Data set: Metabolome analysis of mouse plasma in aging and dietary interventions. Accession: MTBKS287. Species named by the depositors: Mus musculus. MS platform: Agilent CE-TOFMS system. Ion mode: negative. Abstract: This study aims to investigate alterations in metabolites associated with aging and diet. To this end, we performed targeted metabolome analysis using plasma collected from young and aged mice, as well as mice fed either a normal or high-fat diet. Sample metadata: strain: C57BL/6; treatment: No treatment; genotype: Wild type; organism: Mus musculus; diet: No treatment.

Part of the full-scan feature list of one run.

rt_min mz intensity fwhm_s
12.09 120.817 2.8e3 7
12.09 121.393 1.8e3 3
12.11 61.472 1.8e3 6
12.12 92.162 5.6e3 7
12.12 194.988 3.2e3 23
12.12 92.470 2.0e3 5
12.13 60.184 6.4e3 5
12.13 61.408 1.8e3 14
12.14 118.710 1.6e3 5
12.15 65.999 1.4e3 27
12.16 61.226 2.1e3 5
12.16 118.160 2.0e3 9
12.16 61.568 1.7e3 8
12.17 68.998 3.9e3 4
12.17 92.269 3.5e3 6
12.17 124.035 2.1e3 50
12.17 77.023 1.7e3 14
12.19 118.514 1.8e3 11
12.23 124.031 2.0e3 6
12.23 150.048 1.8e3 82
12.23 61.957 1.3e3 8
12.24 106.025 1.9e3 10
12.24 118.685 1.6e3 4
12.25 60.690 3.0e3 5
12.25 121.278 2.2e3 4
12.26 118.552 1.8e3 7
12.26 152.063 1.7e3 9
12.27 60.908 2.6e3 9
12.27 89.024 1.3e3 10
12.28 58.674 4.1e3 4
12.28 61.550 1.6e3 5
12.29 61.395 1.9e3 5
12.29 121.971 1.3e3 4
12.32 60.726 3.1e3 7
12.34 92.335 3.3e3 6
12.34 61.089 3.1e3 14
12.35 106.025 2.0e3 5
12.36 120.446 4.2e3 6
12.37 92.581 1.6e3 7
12.37 61.892 1.3e3 5
